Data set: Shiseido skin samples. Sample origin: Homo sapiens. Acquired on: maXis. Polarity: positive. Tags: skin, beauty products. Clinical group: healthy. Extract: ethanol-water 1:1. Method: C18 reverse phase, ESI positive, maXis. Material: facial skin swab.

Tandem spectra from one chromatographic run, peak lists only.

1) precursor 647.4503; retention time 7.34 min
    Peak m/z     Relative
-------------------------
     327.764         9999
     447.152         9534
     291.226         9305
     312.296         8298
     133.082         7909
     480.267         7440
     644.912         7440
     151.122         6822
     645.764         6742
     379.279         6433
     548.920         6124
     628.735         5892
     644.393         5892
     640.040         5583
     509.254         5427
     582.896         5270
     590.199         5270
     275.236         5118

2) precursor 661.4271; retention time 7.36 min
    Peak m/z     Relative
-------------------------
     311.294         9999
     659.440         9013
     433.237         7992
     255.231         7568
     312.307         3322
     400.179         3225
     256.237         3093
     435.147         3059
     245.046         3027
      89.059         2993
     449.238         2862
     658.525         2862
     404.240         2796
     600.976         2796
     253.100         2763
     258.955         2665
     631.726         2533
     647.001         2533

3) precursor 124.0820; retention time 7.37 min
    Peak m/z     Relative
-------------------------
     124.088         9999
     124.034         1180
     123.052          652
     124.145          223

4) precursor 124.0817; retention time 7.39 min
    Peak m/z     Relative
-------------------------
     124.086         9999
     123.063         1218
     123.088          826

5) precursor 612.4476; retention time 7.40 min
    Peak m/z     Relative
-------------------------
     255.231         9999
     256.236         1528
     311.293          710
     257.240          508
     401.028          508
     135.116          480
     177.108          470
     610.899          456
     217.128          452
     608.295          433
     103.073          428
     270.106          428
     425.047          423

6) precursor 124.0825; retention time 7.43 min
    Peak m/z     Relative
-------------------------
     124.088         9999
     124.035         3276
     123.094         1257

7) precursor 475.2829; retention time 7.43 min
    Peak m/z     Relative
-------------------------
     307.113         9999
     419.236         9853
     251.043         9106
     363.170         5810
     197.098         2199
     308.117         2179
     420.251         1888
     246.193         1847
     149.136         1764
     311.287         1618
     252.050         1535
     230.201         1473
     367.173         1411
     312.925         1349
     283.266         1328
     421.230         1266
     364.160         1245
     434.753         1245

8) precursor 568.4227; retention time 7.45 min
    Peak m/z     Relative
-------------------------
     255.230         9999
     256.232         2619
     311.305         1209
     529.296          961
     526.824          798
     133.074          775
     330.864          760
     405.199          651
     525.284          651
     310.761          643
     261.173          635
     246.120          620
     311.061          581
     377.214          550
     566.796          527
     385.097          519
     207.017          512
     566.408          512

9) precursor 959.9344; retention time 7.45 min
    Peak m/z     Relative
-------------------------
     958.015         9999
     939.854         7484
     245.143         6118
     877.123         5467
     829.716         5325
     870.621         5325
     844.655         4895
     880.002         4895
     807.991         4749
     903.556         4532
     559.325         4461
     933.231         4461
     277.000         4390
     415.264         4318
     841.542         3813
     688.407         3669
     943.239         3527
     778.675         3454

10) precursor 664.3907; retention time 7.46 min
    Peak m/z     Relative
-------------------------
     311.298         9999
     662.442         4901
     662.493         3955
     423.735         3314
     661.551         3119
     146.092         3090
     311.339         2952
     546.274         2841
     661.505         2785
     625.398         2728
     100.081         2617
     397.239         2561
     437.248         2450
     131.074         2394
     318.892         2339
     135.100         2283
     661.979         2227
     661.938         2172

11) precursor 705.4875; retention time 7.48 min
    Peak m/z     Relative
-------------------------
     311.301         9999
     133.085         9794
      89.058         9441
     702.477         5076
     624.440         4871
     391.150         4570
     671.392         4467
     419.226         4214
     265.165         4162
     249.145         4111
     526.784         4060
     495.323         3909
     441.229         3755
     594.837         3704
     641.454         3604
     630.682         3249
     684.428         3146
     377.207         3098

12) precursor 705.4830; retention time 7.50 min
    Peak m/z     Relative
-------------------------
     311.290         9999
     703.488         7864
     649.344         6027
     229.001         5639
     633.723         5298
     183.128         4531
     702.420         4531
     165.087         4403
     376.839         4143
     216.971         4100
     702.918         4058
     339.320         3889
     641.888         3847
     261.127         3761
     363.214         3631
     213.110         3589
     434.244         3546
     269.092         3418

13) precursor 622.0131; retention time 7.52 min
    Peak m/z     Relative
-------------------------
     620.390         9999
     558.044         2799
     311.292         1472
     312.303         1472
     326.027         1459
     178.096         1220
     459.348         1194
     239.148         1154
     279.205         1154
     377.222         1141
     113.059         1127
     269.953         1127
     452.729         1101
     157.082         1074
     540.012         1061
     133.085         1021
     177.114          995
     413.973          995

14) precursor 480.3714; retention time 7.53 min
    Peak m/z     Relative
-------------------------
     255.230         9999
     133.086         1778
     256.231         1739
     123.112         1482
     463.368         1391
     226.101         1366
     243.076         1352
     147.102         1263
     256.256         1121
     206.070         1056
     177.111          992
     467.921          980
     130.075          967
     292.849          928
     424.987          915
     388.312          876
     261.185          864
     181.123          850

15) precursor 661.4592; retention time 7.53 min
    Peak m/z     Relative
-------------------------
     149.114         9999
     642.781         8226
     653.434         8086
     311.295         7946
     497.319         7520
     309.021         7304
     644.345         7164
     119.082         6668
     630.638         6668
     403.858         6598
     628.930         6598
     659.518         6452
     600.732         6172
     369.164         5816
     476.795         5816
     489.209         5673
     659.556         5390
     525.140         5250

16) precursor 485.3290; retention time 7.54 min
    Peak m/z     Relative
-------------------------
     483.382         9999
      80.946         9370
     185.023         7039
     109.026         6851
     209.115         6161
     300.339         6161
     452.837         5659
     287.195         5279
     379.354         5218
     393.236         5091
     210.116         4716
     482.358         3834
     234.950         3709
     482.708          880

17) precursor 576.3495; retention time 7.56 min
    Peak m/z     Relative
-------------------------
     311.308         9999
     355.343         4726
     312.295         4135
     539.006         3700
     119.082         3465
     436.739         3465
     283.174         3308
     538.406         3149
     444.969         3033
     574.397         2836
     573.403         2795
     257.128         2560
      89.062         2520
     111.115         2520
     461.326         2401
     331.277         2323
     525.298         2323
     497.324         1772

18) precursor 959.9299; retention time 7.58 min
    Peak m/z     Relative
-------------------------
     165.072         9999
     494.293         9610
     957.111         8444
     713.947         8250
     593.245         7962
     769.807         7573
     958.266         7573
     684.333         7473
     336.186         7184
     790.987         7184
     899.548         7084
     689.685         6601
     667.610         6310
     694.847         6115
     175.131         6018
     297.190         5921
     756.250         5921
     445.220         5824

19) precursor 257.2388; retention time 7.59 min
    Peak m/z     Relative
-------------------------
     191.178         9999
     139.105         8212
     103.075         8122
     205.118         5803
     173.092         5625
     230.143         5267
     167.114         4909
     205.195         4909
     233.900         4732
     163.103         3393
     110.895         3035
     162.883         1608

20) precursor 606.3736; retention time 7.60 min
    Peak m/z     Relative
-------------------------
     603.917         9999
     133.083         9942
     603.425         8871
     177.110         8035
     604.412         7024
      89.058         6546
     426.767         6546
     122.103         6310
     351.190         6310
     293.700         5535
     107.069         5474
     604.440         4760
     121.066         4525
     134.088         4525
     387.275         4525
     586.497         4525
     305.161         4464
     233.024         4403

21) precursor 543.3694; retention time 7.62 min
    Peak m/z     Relative
-------------------------
     540.355         9999
     540.858         8370
     541.363         2795
     221.129         1873
      89.058         1665
     380.855         1456
     189.048         1353
     151.147         1293
     541.855         1218
     138.908         1174
     428.265         1145
     442.315         1115
     308.912         1040
     133.082          996
     541.536          921
     492.350          758
     474.999          728
     449.322          713

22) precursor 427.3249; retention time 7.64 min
    Peak m/z     Relative
-------------------------
     393.259         9999
     204.105         9725
     322.791         8376
     212.069         7023
     364.116         5945
     255.078         5808
     411.790         5674

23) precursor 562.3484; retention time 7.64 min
    Peak m/z     Relative
-------------------------
     560.407         9999
     559.888         8861
     159.096         6649
     560.135         6649
     559.121         6168
     199.127         6048
     235.202         6048
     439.915         5987
     170.035         5807
     343.236         5451
      99.115         5391
     223.063         5391
     377.210         5270
     294.839         5150
     123.066         5090
     242.281         5090
     312.307         5090
     473.778         4611

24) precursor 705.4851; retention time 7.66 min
    Peak m/z     Relative
-------------------------
     703.472         9999
     703.493         9999
     702.483         5622
     645.469         5524
     257.149         4580
     649.378         3932
     553.416         3881
     395.224         3633
     456.825         3483
     447.136         3383
     425.290         3334
     437.244         3135
     409.889         3084
     563.422         2985
     703.789         2985
     551.692         2836
     618.661         2686
     362.856         2637

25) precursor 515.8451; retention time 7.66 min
    Peak m/z     Relative
-------------------------
     395.227         9999
     289.161         5458
     395.729         4741
     305.154         3820
     396.230         3420
     344.254         3188
     351.855         3188
     504.229         3047
     333.192         2988
     456.263         2959
     134.083         2873
     114.139         2788
     459.277         2558
     393.768         2529
     265.151         2385
     497.273         2356
     133.084         2328
     393.208         2298

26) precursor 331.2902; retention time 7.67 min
    Peak m/z     Relative
-------------------------
     295.861         9999
     313.219         9612
     329.284         7451
     329.158         7354
     315.182         7157
     291.271         4806
      95.017         4314
     329.250         2845

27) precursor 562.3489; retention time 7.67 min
    Peak m/z     Relative
-------------------------
     560.147         9999
     270.279         5627
     291.115         5627
     177.114         5300
     221.134         5026
     225.241         4369
     489.277         4152
     222.131         3878
     464.731         3878
     181.042         3825
     349.187         3716
     555.424         3660
     195.058         3607
     559.397         3498
     485.373         3059
     287.195         2950
     525.947         2896
     559.364         2676

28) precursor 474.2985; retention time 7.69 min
    Peak m/z     Relative
-------------------------
      89.055         9999
     351.708         6746
     471.805         6378
     177.105         5828
     351.201         5414
     165.130         5230
     309.200         5184
     362.225         4634
     375.216         4358
     134.088         3717
     225.251         3440
      85.095         3394
     257.101         3394
     471.382         3348
     359.673         3164
     271.148         2982
     363.173         2982
     339.220         2936

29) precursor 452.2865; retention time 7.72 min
    Peak m/z     Relative
-------------------------
     227.101         9999
     141.163         7884
     115.110         6957
     350.856         6957
     155.177         6690
     329.183         6690
     327.222         5300
     178.109         5100
     361.167         4505
     413.256         4107
     371.210         3643
     289.151         3512
     393.285         3312
     412.853         2915
     226.253         2717
     441.043         2516
     438.234         1988

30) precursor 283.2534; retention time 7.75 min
    Peak m/z     Relative
-------------------------
     265.254         9999
     149.132         4599
     266.259         3613
     247.239         3403
     139.111         3383
     199.167         3003
     213.187         2795
     135.116         2566
     248.247         2414
     205.194         2319
     195.173         2281
      83.011         2110
     269.942         2091
     113.128         1673
     241.144         1673
     225.116         1654
     171.135         1559
     261.968         1540

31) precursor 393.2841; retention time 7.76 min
    Peak m/z     Relative
-------------------------
     353.281         9999
     173.112         9643
     359.315         7234
     275.042         6963
     306.892         5445
     391.202         5445
     247.077         5358
     332.996         4554
     381.818         2500

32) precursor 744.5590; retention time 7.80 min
    Peak m/z     Relative
-------------------------
     503.291         9999
     592.589         7817
     133.082         6546
     334.761         6182
     496.803         5273
     414.728         5153
     727.576         4971
     205.142         4547
     423.820         4424
     397.244         4242
     742.522         4122
     597.473         3880
     103.073         3757
     381.292         3698
     328.195         3638
     508.325         3638
     564.958         3515
     223.239         3455

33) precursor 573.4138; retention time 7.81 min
    Peak m/z     Relative
-------------------------
     293.151         9999
     540.507         8972
     244.853         8770
     294.893         6935
     493.712         6628
     261.216         6426
     266.233         6426
     570.646         6325
     321.073         5917
     464.205         5610
     314.764         5408
     571.406         5000
     350.337         4080
     566.942         3977
     322.226         3775
     375.767         3468
     553.146         3468
     353.359         1938

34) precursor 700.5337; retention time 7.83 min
    Peak m/z     Relative
-------------------------
     133.084         9999
     683.525         9295
     177.108         5384
     459.275         5384
     226.262         4493
      89.061         4186
     461.267         3797
     398.766         3603
     131.070         3526
     311.201         3370
     684.516         3099
     421.325         3022
     225.262         2945
     415.254         2866
     213.147         2828
     374.961         2635
     391.197         2595
     413.142         2595

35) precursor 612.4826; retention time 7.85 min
    Peak m/z     Relative
-------------------------
     595.473         9999
     133.085         8190
     596.468         5104
     371.213         4244
     327.204         2945
     225.266         2852
     233.180         2644
     295.195         2576
     177.177         2390
     372.227         2342
     114.064         2274
     129.091         2274
     520.698         2250
     334.052         2064
     249.137         1926
     128.077         1832
     577.471         1832
     283.264         1810

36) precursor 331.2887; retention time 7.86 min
    Peak m/z     Relative
-------------------------
     217.160         9999
     275.243         9691
     313.289         9282
     256.214         8557
     149.058         8453
     163.116         8249
     306.160         7320
     190.063         6803
     295.248         6803
     242.914         6495
     284.809         5979
     301.115         5774
     329.184         5566
     197.225         4950
     295.278         4433
     314.082         3712
     327.272         1856

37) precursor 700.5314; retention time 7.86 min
    Peak m/z     Relative
-------------------------
     697.256         9999
     645.432         7920
     139.146         7457
     498.793         7000
     442.274         6074
     637.754         5615
     535.881         5535
     681.447         5383
     697.870         5383
     698.555         5228
     477.343         5152
     397.298         5000
     683.511         5000
     652.417         4692
     439.865         4537
     609.376         4537
     667.440         4461
     354.856         4384

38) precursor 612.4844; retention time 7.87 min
    Peak m/z     Relative
-------------------------
     371.222         9999
     595.487         8501
     596.473         6481
     133.088         6351
     327.199         4136
      95.089         3974
     595.655         3746
     595.523         3615
     221.133         3290
     129.089         3192
     518.323         3094
     328.198         2834
     113.066         2736
     151.097         2638
     433.313         2638
     135.080         2606
     301.252         2378
     307.240         2378

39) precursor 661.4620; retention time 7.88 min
    Peak m/z     Relative
-------------------------
     659.465         9999
     658.454         9428
     596.791         5344
     585.862         5229
     302.708         5058
     227.197         5000
     286.817         5000
     118.091         4943
     272.970         4885
     619.612         4885
     657.455         4829
     654.361         4540
     234.232         4367
     381.292         4310
     117.088         4252
     367.257         3851
     488.316         3792
     617.441         3792

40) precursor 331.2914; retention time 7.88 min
    Peak m/z     Relative
-------------------------
     313.292         9999
     313.313         8235
     270.850         7205
     286.266         6988
     100.063         6249
     295.230         6032
     253.286         5588
     315.294         5514
     149.058         5293
     315.870         5076
     131.084         4854
     329.789         2720
     244.821         1323

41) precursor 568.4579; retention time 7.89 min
    Peak m/z     Relative
-------------------------
     327.205         9999
     551.449         7811
     552.456         7811
     133.085         5457
     225.259         4142
      89.056         2340
     221.140         2206
     134.086         1986
     553.451         1919
     521.350         1752
     310.283         1532
     357.341         1465
     284.190         1398
     177.109         1364
     566.416         1313
     311.296         1296
     235.984         1263
     234.139         1078

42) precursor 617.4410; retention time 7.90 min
    Peak m/z     Relative
-------------------------
     615.450         9999
     614.441         9912
     233.069         4458
     516.653         4458
     253.127         4009
     195.020         3920
     227.197         3514
     613.445         3379
     386.223         3333
     212.105         3198
     614.488         3198
     596.044         3108
     568.773         2927
     582.460         2657
     514.860         2072
     299.207         1892
     615.564         1802
     613.912         1036

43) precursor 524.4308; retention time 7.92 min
    Peak m/z     Relative
-------------------------
     283.174         9999
     507.419         6630
      89.057         4067
      82.943         2436
     284.183         2436
     172.117         2416
     283.226         2267
     133.081         1886
     250.779         1737
     318.821         1737
     184.881         1673
     466.349         1653
     505.352         1526
     508.437         1420
     269.144         1059
     505.933          953
     135.170          826
     509.445          784

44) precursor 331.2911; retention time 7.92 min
    Peak m/z     Relative
-------------------------
     203.111         9999
     313.293         9892
     228.048         8406
     283.893         6915
     288.906         6915
     111.117         6807
     329.159         6491
     329.233         6169
     220.938         5319

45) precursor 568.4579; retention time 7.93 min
    Peak m/z     Relative
-------------------------
      99.055         9999
     551.453         9671
      89.061         7294
     113.056         6885
     566.828         6393
     548.432         6065
     566.448         5327
     374.955         4590
     244.844         4426
     161.114         4262
     218.832         4098
     539.494         4016
     551.514         3606
     403.753         3278
     385.223         3196
     494.795         3196
     407.029         2951
     565.088         2705

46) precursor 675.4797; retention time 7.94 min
    Peak m/z     Relative
-------------------------
     388.236         9999
     673.481         9324
     327.199         9096
     655.467         9096
     484.305         8984
     259.074         8309
     658.458         7752
     115.094         7640
     387.232         7523
     660.016         7523
     448.780         7077
     476.808         7077
     614.705         7077
     498.400         6625
     654.757         6625
     263.186         6402
     611.358         6402
     662.391         6291

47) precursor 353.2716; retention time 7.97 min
    Peak m/z     Relative
-------------------------
     313.293         9999
     331.304         8965
     295.170         5182
     117.069         4507
      95.014         3835
     205.004         3835
     341.948         3161
     173.116         3057
     333.301         2591

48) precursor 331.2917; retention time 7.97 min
    Peak m/z     Relative
-------------------------
      95.011         9999
     107.067         9517
     240.915         8918
     314.286         8075
     316.161         7352
     313.313         7231
     132.087         2651
     311.660         2169

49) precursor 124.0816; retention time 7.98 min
    Peak m/z     Relative
-------------------------
     106.079         9999

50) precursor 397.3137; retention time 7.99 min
    Peak m/z     Relative
-------------------------
     373.190         9999
     211.003         9894
     395.344         9265
     184.987         8538
     395.222         8328
     337.114         7810
     296.292         6559
     347.783         6038
     254.819         5000
     395.190         4580
     395.298         4580
     223.159         1874

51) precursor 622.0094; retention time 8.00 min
    Peak m/z     Relative
-------------------------
     619.384         9999
     185.116         9029
     540.011         8642
     475.994         8192
     229.953         5678
     365.826         5678
     619.331         5549
      87.043         5482
     540.742         4966
     246.926         4643
     378.346         4643
     413.307         4450
     214.930         4192
     415.688         3613
     512.784         3613
     393.969         3355
     284.821         3033
     290.925         2646

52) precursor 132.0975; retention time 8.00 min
    Peak m/z     Relative
-------------------------
     132.099         9999
      86.096         4399
      97.007         2510
     112.963         2158
     111.019         1764
     100.009          685
     116.042          664

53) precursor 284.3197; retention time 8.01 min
    Peak m/z     Relative
-------------------------
     256.893         9999
     254.919         9813
     239.126         9527
     203.883         8962
     220.865         8490
     261.902         7546
     164.921         7167
     264.892         6981
     279.905         6887
     253.888         6794
     149.073         5471
     216.977         4906
     280.892         4717
     247.164         1886
     232.877         1699

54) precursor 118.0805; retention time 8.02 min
    Peak m/z     Relative
-------------------------
      91.979         9999
     106.994         9999

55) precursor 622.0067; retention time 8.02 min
    Peak m/z     Relative
-------------------------
     331.211         9999
     228.206         9133
     527.538         8961
     331.959         8187
     120.085         7757
     349.967         7413
     601.852         6983
     393.968         6806
     283.952         6548
     437.204         6376
     455.980         6204
     418.355         5946
     535.065         5774
     540.017         5774
     584.174         5172
     220.844         5086
     475.994         5000
     269.936         4137

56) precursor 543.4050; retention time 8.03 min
    Peak m/z     Relative
-------------------------
     266.100         9999
     247.143         7075
     163.112         6978
     340.855         6978
     327.266         6133
     240.884         5848
     526.998         5188
     263.233         5094
     506.458         4905
     466.196         4811
     362.282         4528
     472.934         4434
     540.395         4149
     508.669         3960
     358.062         3018
     524.627         2264
     250.981         1886
     368.665         1697

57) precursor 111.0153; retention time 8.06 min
    Peak m/z     Relative
-------------------------
      88.024         9999
     106.016         8798
      97.008         6640
     100.957         3999

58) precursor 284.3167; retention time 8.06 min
    Peak m/z     Relative
-------------------------
     256.888         9999
     241.896         6893
     103.097         6310
     261.895         6310

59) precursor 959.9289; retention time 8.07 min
    Peak m/z     Relative
-------------------------
     958.032         9999
     896.586         8879
     257.085         8367
     347.162         8166
     527.486         7551
     556.727         7448
     818.557         6939
     858.492         6123
     351.282         6021
     701.438         5816
     251.044         5615
     859.464         5102
     883.301         4183
     626.593         3878
     654.101         3878
     860.579         3775
     956.762         3775
     956.442         3675

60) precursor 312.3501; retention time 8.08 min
    Peak m/z     Relative
-------------------------
     310.350         9999
     288.855         8081
     310.322         8081
     295.225         7981
     135.876         1818

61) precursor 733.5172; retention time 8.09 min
    Peak m/z     Relative
-------------------------
     190.898         9999
     222.905         8942
     680.916         8942
     731.477         8314
     528.818         8210
     666.403         8101
     396.309         7261
     423.198         7049
     711.431         6945
     242.940         6841
     636.628         5576
     302.821         5368
     639.042         5368
     622.819         5264
     522.799         5051
     523.328         5051
     731.534         5051
     571.301         4419

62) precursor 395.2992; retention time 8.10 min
    Peak m/z     Relative
-------------------------
     393.299         9999
     170.998         8716
     197.131         7605
     225.878         7433
     251.070         7266
     319.833         6494
     347.890         6155
     210.130         5041
     349.658         3077
     191.976         1623
      95.097         1539
     180.119         1539

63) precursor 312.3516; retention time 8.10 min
    Peak m/z     Relative
-------------------------
     310.344         9999
     279.167         6596
     256.264         5248

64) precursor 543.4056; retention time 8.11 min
    Peak m/z     Relative
-------------------------
     528.987         9999
     352.788         8274
     527.333         7931
     511.287         7470
     540.538         7470
     185.130         7352
     455.700         6896
     282.868         6666
     370.786         5862
     522.724         5632
     141.010         4252
     509.373         4252
     485.775         3103
     541.370         2299
     357.224         2068

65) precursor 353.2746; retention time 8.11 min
    Peak m/z     Relative
-------------------------
     351.282         9999
     338.116         5381
     351.381         4387
     331.302         4268
     332.299         3627
     306.879         3100
     316.300         2748
     231.201          643

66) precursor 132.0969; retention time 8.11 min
    Peak m/z     Relative
-------------------------
      99.510         9999
     108.518         6132
     117.521         3933
     109.519         2888
     118.517         2356
      90.509         2135
     100.960         1800
     129.631          422

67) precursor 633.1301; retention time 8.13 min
    Peak m/z     Relative
-------------------------
     374.095         9999
     375.089         9080
     344.820         8895
     631.474         8439
     316.792         8254
     373.100         7706
     545.316         6972
     184.887         6513
     594.952         6239
     471.841         5594
     382.747         4768
     424.872         4679
     395.306         4310
     395.739         4310
     371.979         3760
     626.940         3303
     374.210         3119
     467.222         2384

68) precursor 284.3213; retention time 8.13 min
    Peak m/z     Relative
-------------------------
     220.215         9999
     184.161         8891
     261.898         8334
     254.907         6664
     245.134         5973
     274.952         2500

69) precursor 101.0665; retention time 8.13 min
    Peak m/z     Relative
-------------------------
     101.069         9999
      83.103         2644

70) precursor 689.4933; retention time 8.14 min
    Peak m/z     Relative
-------------------------
     686.452         9999
     162.117         8620
     101.095         8156
     227.201         7312
     686.953         7156
     565.319         7080
     397.212         7004
     561.342         6615
     175.133         6232
     687.452         6232
     686.649         6156
      97.098         5848
     652.948         5772
     233.072         5696
     388.185         5616
     117.101         5540
     607.425         5308
     468.373         4924

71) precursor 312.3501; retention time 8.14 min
    Peak m/z     Relative
-------------------------
     274.885         9999
     255.088         6855
     115.048         6071
     101.073         6000
     132.985         5854
     275.116         4141
     276.895         3999

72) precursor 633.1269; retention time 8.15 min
    Peak m/z     Relative
-------------------------
     374.096         9999
     191.116         8376
     553.366         7835
     164.151         7655
     537.412         7568
     161.117         7474
     630.102         7387
     373.113         7207
     621.289         7207
     377.205         6846
     177.107         6753
     384.013         6486
     519.621         6399
     630.425         5945
     325.160         5584
     499.698         5494
     631.483         4866
     300.058         4415

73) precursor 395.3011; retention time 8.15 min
    Peak m/z     Relative
-------------------------
     393.295         9999
     281.168         7041
     341.853         6734
     239.092         6431
     268.149         6431
     391.206         5921
     347.128         5817
     276.892         3877

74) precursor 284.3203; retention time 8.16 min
    Peak m/z     Relative
-------------------------
     156.008         9999
     216.923         8370
     279.926         8151
     267.270         7826
     248.945         7611
     110.105         7392
     269.924         7067
     277.902         6088
     262.889         3805
     208.882         3696
